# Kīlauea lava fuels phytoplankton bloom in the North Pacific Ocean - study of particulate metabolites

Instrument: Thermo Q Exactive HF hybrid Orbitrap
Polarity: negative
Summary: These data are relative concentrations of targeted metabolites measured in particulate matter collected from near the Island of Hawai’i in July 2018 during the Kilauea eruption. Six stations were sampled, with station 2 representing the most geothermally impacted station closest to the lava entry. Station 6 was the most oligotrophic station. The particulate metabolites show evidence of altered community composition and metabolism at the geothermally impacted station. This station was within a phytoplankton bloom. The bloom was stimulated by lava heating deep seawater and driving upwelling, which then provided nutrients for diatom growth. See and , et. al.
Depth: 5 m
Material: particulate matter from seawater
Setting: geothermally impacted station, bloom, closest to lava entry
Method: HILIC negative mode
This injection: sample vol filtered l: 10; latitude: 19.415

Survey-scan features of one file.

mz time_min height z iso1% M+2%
211.2816 13.70 5.9e4 - - -
274.9906 13.72 8.0e4 - - -
98.9657 13.73 2.8e5 - - -
94.9631 13.75 1.2e5 - - -
190.9182 13.76 9.6e4 - - -
164.9388 13.76 8.6e4 - - -
250.1451 13.76 5.0e4 - - -
103.0026 13.78 2.2e5 - - -
138.0187 13.78 8.7e4 - - -
162.9761 13.78 7.6e4 - - -
214.0811 13.80 2.2e5 - - -
61.0098 13.80 9.1e4 - - -
223.7979 13.80 7.9e4 - - -
355.3829 13.80 4.2e4 - - -
133.0133 13.81 3.4e5 - - -
60.8698 13.81 3.1e5 - - -
61.0271 13.81 1.8e5 - - -
115.0026 13.81 8.6e4 - - -
181.0137 13.81 6.5e4 - - -
103.9884 13.83 1.3e5 - - -
112.9845 13.83 5.1e4 - - -
176.9562 13.84 1.4e5 - - -
198.9676 13.86 7.2e4 - - -
89.0232 13.87 6.2e4 - - -
385.0498 13.90 3.7e5 - - -
98.9657 13.90 2.6e5 - - -
135.9817 13.92 6.8e4 - - -
193.9729 13.93 6.6e4 - - -
115.0390 13.95 1.2e5 - - -
348.8810 13.95 8.3e4 - - -
214.0811 13.96 1.8e5 - - -
61.0096 13.96 1.0e5 - - -
61.0168 13.98 1.5e5 - - -
60.9735 13.98 1.1e5 - - -
110.9334 13.98 7.9e4 - - -
99.9246 13.98 5.3e4 - - -
87.0076 14.00 8.8e4 - - -
61.0269 14.03 1.9e5 - - -
117.0183 14.03 8.3e4 - - -
98.0236 14.03 7.7e4 - - -
107.0352 14.04 3.5e5 - - -
83.0239 14.04 3.4e5 - - -
109.0396 14.04 2.6e5 - - -
91.0289 14.04 2.1e5 - - -
132.0557 14.04 1.8e5 - - -
60.9740 14.04 1.1e5 - - -
118.0402 14.04 1.1e5 - - -
120.0556 14.04 1.0e5 - - -
60.9667 14.06 1.8e5 - - -
263.9119 14.06 8.6e4 - - -
112.9845 14.06 5.6e4 - - -
75.0075 14.07 1.4e5 - - -
227.7323 14.09 1.2e5 - - -
199.1698 14.09 7.7e4 - - -
312.8968 14.09 7.4e4 - - -
223.7980 14.10 7.0e4 - - -
222.9298 14.16 1.0e5 - - -
61.0096 14.16 8.3e4 - - -
227.0573 14.16 5.2e4 - - -
60.9474 14.18 1.8e5 - - -
174.9405 14.18 1.4e5 - - -
560.8765 14.18 1.2e5 - - -
211.2816 14.18 5.6e4 - - -
136.9785 14.18 4.5e4 - - -
135.9441 14.19 3.8e5 - - -
61.0358 14.19 1.4e5 - - -
223.7981 14.21 6.2e4 - - -
61.0047 14.23 9.0e4 - - -
141.0006 14.24 1.5e5 - - -
60.8694 14.26 3.8e5 - - -
61.1147 14.26 3.8e5 - - -
118.9652 14.26 1.4e5 - - -
150.9586 14.26 1.4e5 - - -
228.0700 14.26 8.4e4 - - -
84.0079 14.26 7.5e4 - - -
205.1594 14.27 2.4e5 - - -
129.0911 14.27 9.9e4 - - -
264.9432 14.27 9.8e4 - - -
162.9760 14.27 9.1e4 - - -
60.9666 14.29 1.1e5 - - -
311.3984 14.29 7.2e4 - - -
164.9387 14.29 6.4e4 - - -
212.8344 14.30 1.0e5 - - -
212.8724 14.30 6.1e4 - - -
60.9746 14.32 9.9e4 - - -
191.9752 14.33 2.1e5 - - -
140.9646 14.33 8.9e4 - - -
193.9730 14.33 5.4e4 - - -
207.9529 14.36 1.1e5 - - -
116.9334 14.38 2.2e5 - - -
83.0239 14.39 3.4e5 - - -
367.0365 14.39 2.4e5 - - -
61.0170 14.39 1.4e5 - - -
136.8620 14.39 6.6e4 - - -
110.9334 14.39 5.9e4 - - -
283.6374 14.41 9.2e4 - - -
115.0754 14.43 1.9e5 - - -
84.0079 14.43 7.2e4 - - -
283.2646 14.46 3.7e5 - - -
61.0269 14.46 1.9e5 - - -
254.8944 14.49 3.7e5 - - -
535.7669 14.53 3.5e5 - - -
195.6297 14.58 3.0e5 - - -
560.8766 14.67 3.6e5 - - -
316.8714 14.70 3.8e5 - - -
535.7669 14.70 3.1e5 - - -
75.0076 14.70 2.7e5 - - -
97.0487 14.71 2.9e5 - - -
254.8707 14.71 2.6e5 - - -
157.1227 14.74 3.2e5 - - -
60.9566 14.76 2.3e5 - - -
283.2646 14.80 3.1e5 - - -
435.8018 14.80 3.1e5 - - -
97.9650 14.80 3.0e5 - - -
60.9475 14.80 2.2e5 - - -
60.8694 14.82 3.8e5 - - -
254.8944 14.85 3.8e5 - - -
195.6298 14.85 2.2e5 - - -
205.1595 14.86 3.1e5 - - -
156.9026 14.91 3.1e5 - - -
96.9236 14.94 1.8e5 - - -
96.8891 14.95 2.6e5 - - -
61.0270 14.95 2.4e5 - - -
234.8701 14.98 3.0e5 - - -
352.8117 14.98 2.9e5 - - -
450.7790 14.98 2.4e5 - - -
254.8709 14.98 2.0e5 - - -
333.8383 14.98 2.0e5 - - -
88.0027 14.98 1.8e5 - - -
95.9792 14.98 1.6e5 - - -
274.8879 14.98 1.6e5 - - -
272.8548 15.00 3.2e5 - - -
143.1069 15.00 2.1e5 - - -
96.9089 15.00 1.8e5 - - -
249.9704 15.00 1.7e5 - - -
331.8418 15.00 1.5e5 - - -
180.9120 15.01 2.5e5 - - -
338.8311 15.03 2.5e5 - - -
91.0209 15.03 1.9e5 - - -
166.9317 15.03 1.5e5 - - -
116.9334 15.04 2.5e5 - - -
98.9657 15.06 1.9e5 - - -
138.9433 15.07 1.9e5 - - -
560.8762 15.07 1.4e5 - - -
238.8794 15.09 1.4e5 - - -
435.3020 15.09 1.3e5 - - -
91.0292 15.11 3.8e5 - - -
132.0557 15.11 2.9e5 - - -
212.8343 15.11 8.5e4 - - -
385.8182 15.14 9.8e4 - - -
259.8397 15.15 1.4e5 - - -
199.1699 15.15 9.4e4 - - -
96.7135 15.17 3.0e5 - - -
442.7907 15.17 1.5e5 - - -
386.8168 15.17 1.2e5 - - -
120.9440 15.17 1.1e5 - - -
454.7753 15.17 1.0e5 - - -
555.7378 15.17 9.8e4 - - -
502.7597 15.18 1.1e5 - - -
96.8700 15.18 8.8e4 - - -
210.9079 15.20 3.7e5 - - -
348.8698 15.20 3.6e5 - - -
227.7311 15.20 1.6e5 - - -
141.0006 15.21 1.7e5 - - -
61.0359 15.21 1.7e5 - - -
92.9588 15.23 3.2e5 - - -
60.9475 15.23 1.8e5 - - -
98.9657 15.23 1.6e5 - - -
495.7696 15.23 1.2e5 - - -
394.8051 15.23 1.1e5 - - -
214.8325 15.23 9.2e4 - - -
218.9442 15.24 1.0e5 - - -
61.0085 15.24 1.0e5 - - -
215.0740 15.26 3.6e5 - - -
116.9275 15.26 2.5e5 - - -
196.8849 15.26 2.3e5 - - -
175.9363 15.26 1.4e5 - - -
129.0911 15.26 6.8e4 - - -
176.9326 15.27 1.5e5 - - -
350.8676 15.27 7.8e4 - - -
222.9252 15.27 7.2e4 - - -
125.8991 15.29 3.5e5 - - -
563.7268 15.29 9.4e4 - - -
149.0084 15.29 8.9e4 - - -
98.9657 15.31 1.4e5 - - -
156.9261 15.31 1.0e5 - - -
196.9276 15.32 1.2e5 - - -
277.8645 15.32 9.7e4 - - -
326.8484 15.34 1.1e5 - - -
287.8504 15.34 1.1e5 - - -
256.2366 15.34 9.0e4 - - -
128.0343 15.34 6.1e4 - - -
405.7907 15.34 5.3e4 - - -
252.9149 15.35 1.5e5 - - -
155.9996 15.35 1.3e5 - - -
337.8341 15.35 1.1e5 - - -
171.1383 15.35 1.1e5 - - -
132.8669 15.37 1.1e5 - - -
108.9363 15.38 1.3e5 - - -
204.8972 15.38 7.6e4 - - -
